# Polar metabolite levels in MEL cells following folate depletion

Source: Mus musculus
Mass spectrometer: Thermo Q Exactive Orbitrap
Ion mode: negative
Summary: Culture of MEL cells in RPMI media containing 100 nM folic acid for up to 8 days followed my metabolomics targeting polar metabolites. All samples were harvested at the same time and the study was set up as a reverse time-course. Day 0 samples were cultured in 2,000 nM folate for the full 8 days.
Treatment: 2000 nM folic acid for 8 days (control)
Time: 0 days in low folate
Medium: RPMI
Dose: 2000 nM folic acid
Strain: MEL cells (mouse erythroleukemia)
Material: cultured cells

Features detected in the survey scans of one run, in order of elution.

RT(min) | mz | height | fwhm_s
14.35 | 565.295 | 3.3e4 | 18
14.35 | 173.181 | 3.2e4 | 18
14.37 | 182.110 | 6.8e4 | 22
14.37 | 213.085 | 3.7e4 | 23
14.37 | 485.028 | 3.2e4 | 22
14.37 | 173.043 | 2.6e4 | 9
14.37 | 173.182 | 2.6e4 | 16
14.37 | 141.067 | 2.4e4 | 143
14.40 | 95.980 | 2.4e5 | 86
14.40 | 251.095 | 6.0e4 | 23
14.40 | 505.980 | 5.5e4 | 7
14.40 | 163.062 | 3.8e4 | 377
14.40 | 171.090 | 2.8e4 | 23
14.42 | 236.006 | 1.4e5 | 40
14.42 | 114.937 | 5.8e4 | 10
14.42 | 309.173 | 3.1e4 | 141
14.42 | 281.152 | 2.7e4 | 110
14.42 | 239.071 | 2.7e4 | 26
14.42 | 251.054 | 2.4e4 | 29
14.44 | 251.016 | 5.4e4 | 34
14.44 | 238.129 | 2.7e4 | 44
14.47 | 130.088 | 1.8e5 | 102
14.47 | 96.978 | 1.6e5 | 39
14.47 | 252.487 | 4.9e4 | 18
14.47 | 173.046 | 3.4e4 | 25
14.47 | 154.063 | 2.3e4 | 58
14.57 | 235.954 | 2.9e5 | 271
14.57 | 347.027 | 4.9e4 | 21
14.57 | 237.951 | 2.3e4 | 226
14.59 | 121.030 | 2.1e5 | 33
14.59 | 313.932 | 1.4e5 | 216
14.59 | 236.954 | 3.1e4 | 226
14.69 | 117.020 | 2.0e5 | 7
14.69 | 116.929 | 2.0e5 | 28
14.72 | 537.980 | 4.4e4 | 35
14.77 | 238.021 | 2.9e4 | 42
14.87 | 196.904 | 3.4e4 | 220
14.89 | 116.929 | 4.2e5 | 12
14.92 | 128.036 | 4.8e5 | 19
14.92 | 94.993 | 3.4e5 | 101
14.92 | 273.884 | 4.6e4 | 181
14.94 | 105.020 | 1.9e5 | 24
14.97 | 298.915 | 5.2e4 | 199
14.99 | 116.929 | 4.8e5 | 18
14.99 | 272.884 | 2.1e5 | 188
14.99 | 94.984 | 2.8e4 | 27
15.02 | 276.933 | 4.8e4 | 227
15.07 | 238.890 | 3.9e4 | 51
15.12 | 112.938 | 7.1e4 | 11
15.14 | 96.978 | 1.3e5 | 11
15.19 | 89.025 | 5.8e5 | 12
15.22 | 94.993 | 3.5e5 | 14
15.29 | 320.897 | 3.9e4 | 229
15.32 | 105.020 | 1.9e5 | 15
15.32 | 96.978 | 1.4e5 | 20
15.32 | 350.862 | 3.7e4 | 71
15.37 | 195.907 | 1.4e5 | 215
15.37 | 143.916 | 3.1e4 | 71
15.39 | 116.929 | 4.8e5 | 23
15.39 | 192.912 | 4.9e4 | 208
15.42 | 128.036 | 4.8e5 | 24
15.42 | 105.020 | 2.0e5 | 14
15.42 | 76.970 | 2.0e5 | 140
15.44 | 117.020 | 1.9e5 | 17
15.49 | 238.893 | 5.7e4 | 17
15.57 | 114.937 | 4.5e4 | 108
15.62 | 116.960 | 1.4e5 | 152
15.62 | 96.978 | 1.4e5 | 50
15.62 | 318.859 | 4.8e4 | 20
15.64 | 156.944 | 2.8e5 | 208
15.74 | 128.036 | 4.3e5 | 15
15.74 | 190.919 | 3.0e4 | 282
15.84 | 95.980 | 1.9e5 | 39
15.84 | 125.900 | 8.0e4 | 15
15.89 | 117.020 | 2.1e5 | 27
15.92 | 105.020 | 1.9e5 | 38
15.97 | 362.856 | 2.4e4 | 21
16.02 | 257.926 | 3.1e4 | 311
16.04 | 220.937 | 3.7e4 | 197
16.07 | 256.891 | 6.2e4 | 221
16.09 | 116.929 | 3.6e5 | 24
16.09 | 125.901 | 7.4e4 | 24
16.09 | 172.918 | 3.7e4 | 229
16.17 | 128.036 | 4.4e5 | 20
16.19 | 84.009 | 3.9e5 | 8
16.19 | 296.884 | 4.3e4 | 235
16.29 | 128.036 | 4.4e5 | 21
16.37 | 125.900 | 6.8e4 | 17
16.42 | 96.970 | 4.1e5 | 8
16.44 | 117.020 | 1.9e5 | 63
16.47 | 94.993 | 4.7e5 | 72
16.50 | 96.970 | 4.5e5 | 9
16.50 | 96.978 | 1.2e5 | 15
16.55 | 116.929 | 3.7e5 | 18
16.55 | 123.902 | 1.8e5 | 92
16.65 | 128.036 | 4.4e5 | 35
16.67 | 105.020 | 1.7e5 | 23
16.67 | 95.980 | 1.7e5 | 32
16.67 | 96.978 | 1.1e5 | 14
16.67 | 164.940 | 4.8e4 | 239
16.72 | 116.929 | 3.7e5 | 23
16.82 | 125.901 | 5.9e4 | 27
16.87 | 96.978 | 1.1e5 | 33
16.95 | 125.900 | 4.7e4 | 8
17.17 | 328.926 | 2.0e5 | 181
17.17 | 105.020 | 1.5e5 | 6
17.17 | 288.896 | 2.5e4 | 160
17.22 | 125.900 | 5.4e4 | 21
17.32 | 96.970 | 3.9e5 | 11
17.32 | 105.020 | 1.7e5 | 15
17.32 | 329.926 | 3.7e4 | 121
17.40 | 128.036 | 4.1e5 | 17
17.40 | 251.948 | 2.3e4 | 103
17.45 | 130.088 | 1.7e5 | 97
17.53 | 96.978 | 1.2e5 | 12
17.53 | 388.856 | 2.4e4 | 140
17.55 | 406.904 | 1.1e5 | 191
17.55 | 330.923 | 2.6e4 | 148
17.58 | 76.970 | 1.7e5 | 26
17.58 | 154.948 | 6.4e4 | 68
17.60 | 128.036 | 4.2e5 | 12
17.65 | 96.970 | 3.8e5 | 38
17.65 | 98.967 | 1.2e5 | 59
17.65 | 96.978 | 1.1e5 | 8
17.65 | 314.887 | 8.1e4 | 176
17.68 | 125.900 | 5.3e4 | 27
17.75 | 250.949 | 2.1e5 | 182
17.80 | 128.036 | 4.4e5 | 12
17.83 | 105.020 | 1.6e5 | 29
17.83 | 125.900 | 4.3e4 | 32
17.83 | 392.865 | 2.9e4 | 134
17.93 | 410.838 | 2.5e4 | 130
18.03 | 128.036 | 4.0e5 | 15
18.03 | 105.020 | 1.7e5 | 23
18.05 | 96.970 | 3.6e5 | 15
18.05 | 139.052 | 4.0e4 | 230
18.08 | 414.847 | 3.2e4 | 33
18.10 | 154.960 | 9.8e4 | 167
18.15 | 354.880 | 5.4e4 | 131
18.15 | 154.973 | 2.7e4 | 80
18.21 | 114.952 | 3.8e4 | 190
18.23 | 116.929 | 4.3e5 | 26
18.23 | 123.902 | 1.2e5 | 45
18.23 | 254.920 | 1.0e5 | 128
18.26 | 344.855 | 2.4e4 | 56
18.26 | 232.938 | 2.4e4 | 94
18.28 | 125.900 | 4.7e4 | 21
18.31 | 96.970 | 3.4e5 | 9
18.31 | 172.971 | 3.3e5 | 202
18.31 | 116.960 | 1.1e5 | 56
18.31 | 94.984 | 2.3e4 | 27
18.33 | 128.036 | 4.4e5 | 14
18.33 | 336.870 | 3.2e4 | 136
18.38 | 117.929 | 5.7e4 | 241
18.41 | 96.970 | 3.0e5 | 5
18.41 | 376.863 | 4.3e4 | 83
18.43 | 122.968 | 2.5e5 | 47
18.43 | 157.910 | 3.7e4 | 27
18.46 | 116.929 | 3.8e5 | 11
18.46 | 158.909 | 6.8e4 | 27
18.48 | 276.902 | 2.8e4 | 57
18.51 | 146.966 | 4.5e5 | 24
18.51 | 156.909 | 1.7e5 | 27
18.51 | 160.911 | 6.6e4 | 26
18.51 | 294.913 | 3.5e4 | 47
18.51 | 316.895 | 2.7e4 | 33
18.53 | 234.946 | 3.9e4 | 25
18.56 | 96.970 | 3.2e5 | 26
18.58 | 300.918 | 2.3e4 | 12
18.61 | 153.031 | 2.5e4 | 95
18.63 | 128.036 | 4.3e5 | 28
18.63 | 130.088 | 2.0e5 | 86
18.63 | 98.967 | 1.3e5 | 26
18.63 | 194.953 | 8.0e4 | 69
18.63 | 108.046 | 2.4e4 | 68
18.66 | 156.944 | 5.7e5 | 20
18.66 | 138.942 | 7.2e4 | 12
18.66 | 87.020 | 2.4e4 | 13
18.68 | 84.009 | 5.0e5 | 10
18.68 | 105.020 | 1.7e5 | 40
18.68 | 140.966 | 7.6e4 | 7
18.68 | 160.965 | 6.7e4 | 9
18.68 | 821.724 | 5.3e4 | 9
18.68 | 178.976 | 5.2e4 | 16
18.68 | 87.045 | 4.9e4 | 25
18.68 | 160.062 | 2.9e4 | 98
18.71 | 222.916 | 4.0e5 | 19
18.71 | 134.986 | 2.2e5 | 23
18.71 | 136.041 | 1.4e5 | 386
18.71 | 204.914 | 1.2e5 | 16
18.71 | 244.906 | 9.3e4 | 21
18.71 | 180.959 | 6.3e4 | 10
18.71 | 125.901 | 6.2e4 | 18
18.71 | 86.025 | 5.8e4 | 6
18.71 | 292.909 | 5.3e4 | 7
18.73 | 200.958 | 4.7e5 | 16
18.73 | 188.947 | 2.1e5 | 4
18.73 | 310.878 | 8.9e4 | 14
18.73 | 118.919 | 8.5e4 | 138
18.75 | 262.908 | 3.0e5 | 24
18.75 | 368.874 | 8.5e4 | 7
18.75 | 558.821 | 6.4e4 | 7
18.78 | 332.902 | 1.9e5 | 14
18.80 | 344.879 | 3.7e5 | 21
18.80 | 96.978 | 1.4e5 | 28
18.80 | 682.774 | 1.3e5 | 10
18.80 | 258.910 | 9.8e4 | 13
18.82 | 291.896 | 3.7e5 | 47
18.82 | 100.990 | 3.3e5 | 11
18.82 | 296.919 | 1.8e5 | 10
18.82 | 394.853 | 1.3e5 | 14
18.82 | 346.890 | 1.3e5 | 10
18.82 | 412.888 | 1.2e5 | 7
18.85 | 180.927 | 3.0e5 | 26
18.85 | 314.919 | 1.7e5 | 38
18.85 | 186.973 | 1.6e5 | 11
18.85 | 228.958 | 1.0e5 | 11
18.87 | 122.963 | 4.9e5 | 14
18.87 | 100.982 | 3.0e5 | 13
18.87 | 95.980 | 2.2e5 | 71
18.87 | 392.856 | 1.7e5 | 14
18.87 | 74.962 | 8.2e4 | 13
18.89 | 189.009 | 2.0e5 | 21
18.89 | 101.020 | 1.4e5 | 17
18.89 | 182.924 | 1.2e5 | 14
18.89 | 138.020 | 1.2e5 | 17
18.92 | 102.990 | 5.7e5 | 35
18.92 | 364.875 | 4.4e5 | 11
18.92 | 190.956 | 3.8e5 | 9
18.92 | 188.929 | 3.1e5 | 11
18.92 | 328.880 | 3.0e5 | 30
18.92 | 366.886 | 2.9e5 | 11
18.92 | 362.893 | 2.5e5 | 27
18.92 | 601.807 | 2.3e5 | 13
18.92 | 294.882 | 2.1e5 | 18
18.92 | 101.013 | 1.7e5 | 40
18.92 | 122.975 | 1.6e5 | 10
18.92 | 434.845 | 1.4e5 | 16
18.92 | 73.728 | 1.0e5 | 10
18.92 | 100.959 | 8.9e4 | 20
18.94 | 164.965 | 4.4e5 | 34
18.94 | 397.861 | 4.2e5 | 18
18.94 | 402.373 | 3.4e5 | 23
18.94 | 253.928 | 2.7e5 | 28
18.94 | 168.962 | 2.6e5 | 44
18.94 | 914.203 | 2.3e5 | 9
18.94 | 229.049 | 1.8e5 | 10
18.94 | 142.997 | 1.6e5 | 16
18.94 | 124.041 | 1.2e5 | 68
18.97 | 898.713 | 5.6e5 | 20
18.97 | 294.887 | 5.0e5 | 35
18.97 | 588.838 | 4.6e5 | 18
18.97 | 270.929 | 4.6e5 | 34
18.97 | 527.332 | 3.9e5 | 28
18.97 | 803.741 | 3.0e5 | 27
18.97 | 505.836 | 2.7e5 | 11
18.97 | 468.857 | 2.3e5 | 27
18.97 | 556.809 | 2.2e5 | 17
18.97 | 122.923 | 2.1e5 | 16
18.97 | 228.818 | 2.1e5 | 34
18.97 | 150.963 | 1.7e5 | 18
18.97 | 122.932 | 1.4e5 | 16
18.99 | 944.363 | 5.8e5 | 14
18.99 | 207.954 | 5.3e5 | 35
18.99 | 984.680 | 4.7e5 | 7
18.99 | 860.723 | 4.3e5 | 21
18.99 | 383.890 | 3.8e5 | 23
18.99 | 124.002 | 3.4e5 | 13
18.99 | 655.293 | 3.3e5 | 17
18.99 | 779.765 | 3.3e5 | 18
18.99 | 888.046 | 3.0e5 | 14
18.99 | 972.692 | 2.9e5 | 21
18.99 | 246.899 | 2.7e5 | 30
18.99 | 440.831 | 2.5e5 | 25
18.99 | 788.741 | 2.4e5 | 10
18.99 | 918.714 | 2.3e5 | 20
18.99 | 555.829 | 2.3e5 | 21
18.99 | 123.004 | 2.3e5 | 21
18.99 | 558.819 | 2.1e5 | 26
18.99 | 189.026 | 2.1e5 | 40
18.99 | 629.789 | 2.0e5 | 14
18.99 | 93.861 | 1.8e5 | 20
18.99 | 715.759 | 1.7e5 | 14
18.99 | 83.726 | 1.6e5 | 28
19.01 | 294.922 | 5.5e5 | 37
19.01 | 931.363 | 5.1e5 | 16
19.01 | 271.938 | 3.8e5 | 17
19.01 | 293.920 | 3.4e5 | 27
19.01 | 208.955 | 2.9e5 | 30
19.01 | 256.927 | 2.7e5 | 31
19.01 | 692.788 | 2.7e5 | 28
19.01 | 286.891 | 2.7e5 | 27
19.01 | 311.931 | 2.3e5 | 13
19.01 | 244.964 | 2.2e5 | 33
19.01 | 333.900 | 2.1e5 | 20
19.01 | 141.982 | 2.0e5 | 33
19.01 | 82.973 | 2.0e5 | 37
19.01 | 87.973 | 1.9e5 | 24
19.01 | 458.828 | 1.5e5 | 10
19.01 | 335.061 | 1.5e5 | 17
19.04 | 183.985 | 5.8e5 | 20
19.04 | 356.905 | 5.0e5 | 11
19.04 | 719.435 | 4.8e5 | 17
19.04 | 600.818 | 4.0e5 | 20
19.04 | 813.741 | 4.0e5 | 28
19.04 | 812.751 | 4.0e5 | 14
19.04 | 134.974 | 3.9e5 | 40
19.04 | 354.894 | 3.6e5 | 20
19.04 | 832.746 | 3.3e5 | 20
19.04 | 228.949 | 3.0e5 | 23
19.04 | 923.368 | 2.5e5 | 21
19.04 | 229.025 | 2.4e5 | 33
19.04 | 87.974 | 2.3e5 | 24
19.04 | 122.922 | 2.2e5 | 37
19.04 | 228.816 | 2.2e5 | 35
19.04 | 387.880 | 2.0e5 | 11
19.04 | 142.983 | 2.0e5 | 34
19.04 | 384.877 | 1.9e5 | 34
19.04 | 131.968 | 1.5e5 | 16
19.06 | 388.889 | 5.7e5 | 30
19.06 | 79.865 | 5.1e5 | 24
19.06 | 697.110 | 4.7e5 | 24
19.06 | 896.043 | 4.4e5 | 21
19.06 | 355.903 | 4.2e5 | 21
19.06 | 567.833 | 4.1e5 | 24
19.06 | 966.353 | 3.9e5 | 18
19.06 | 861.224 | 3.8e5 | 7
19.06 | 590.817 | 3.6e5 | 28
19.06 | 82.087 | 3.2e5 | 23
19.06 | 122.974 | 3.2e5 | 28
19.06 | 352.864 | 2.9e5 | 26
19.06 | 103.412 | 2.9e5 | 24
19.06 | 957.189 | 2.7e5 | 18
19.06 | 852.724 | 2.6e5 | 33
19.06 | 228.840 | 1.8e5 | 35
19.06 | 99.009 | 1.7e5 | 40
19.06 | 139.994 | 1.5e5 | 17
19.08 | 91.638 | 5.5e5 | 25
19.08 | 620.816 | 4.9e5 | 24
19.08 | 726.782 | 4.9e5 | 18
19.08 | 944.697 | 4.1e5 | 18
19.08 | 79.864 | 4.1e5 | 24
19.08 | 366.886 | 4.0e5 | 13
19.08 | 303.910 | 3.8e5 | 27
19.08 | 874.054 | 3.7e5 | 25
19.08 | 103.414 | 3.5e5 | 24
19.08 | 980.017 | 3.1e5 | 14
19.08 | 966.687 | 2.6e5 | 21
19.08 | 85.751 | 2.3e5 | 30
19.08 | 70.312 | 2.3e5 | 28
19.08 | 99.747 | 2.0e5 | 18
19.08 | 99.748 | 1.8e5 | 16
19.08 | 399.872 | 1.7e5 | 24
19.08 | 609.793 | 1.6e5 | 27
19.08 | 73.727 | 1.4e5 | 6
19.11 | 673.800 | 5.6e5 | 24
19.11 | 489.855 | 5.4e5 | 24
19.11 | 825.399 | 5.2e5 | 27
19.11 | 156.955 | 4.1e5 | 30
19.11 | 315.403 | 3.7e5 | 31
19.11 | 73.978 | 3.7e5 | 27
19.11 | 359.893 | 3.1e5 | 35
19.11 | 73.977 | 3.1e5 | 28
19.11 | 419.868 | 3.1e5 | 31
19.11 | 70.313 | 3.1e5 | 25
19.11 | 399.886 | 2.6e5 | 31
19.11 | 76.199 | 2.6e5 | 28
19.11 | 743.262 | 2.4e5 | 13
19.11 | 82.086 | 2.2e5 | 27
19.11 | 227.949 | 2.1e5 | 24
19.11 | 85.752 | 2.1e5 | 30
19.11 | 93.860 | 1.9e5 | 20
19.11 | 100.219 | 1.8e5 | 31
19.11 | 409.387 | 1.8e5 | 11
19.11 | 100.952 | 1.7e5 | 40
19.11 | 91.745 | 1.6e5 | 31
19.11 | 334.692 | 1.2e5 | 13
19.13 | 909.373 | 4.4e5 | 31
19.13 | 334.918 | 4.3e5 | 35
19.13 | 187.956 | 3.9e5 | 31
19.13 | 211.954 | 3.8e5 | 33
19.13 | 904.204 | 3.8e5 | 25
19.13 | 378.888 | 3.6e5 | 35
19.13 | 76.200 | 3.3e5 | 25
19.13 | 626.132 | 3.0e5 | 16
19.13 | 145.979 | 2.8e5 | 43
19.13 | 439.864 | 2.7e5 | 33
19.13 | 644.789 | 2.5e5 | 21
19.13 | 917.706 | 2.2e5 | 21
19.13 | 840.764 | 2.1e5 | 16
19.13 | 402.886 | 2.0e5 | 31
19.13 | 100.959 | 1.9e5 | 23
19.13 | 97.526 | 1.5e5 | 20
19.15 | 707.776 | 4.6e5 | 18
19.15 | 817.404 | 4.5e5 | 18
19.15 | 454.353 | 3.5e5 | 34
19.15 | 971.696 | 3.3e5 | 16
19.15 | 782.085 | 2.3e5 | 10
19.15 | 648.791 | 2.3e5 | 14
19.15 | 538.821 | 2.0e5 | 37
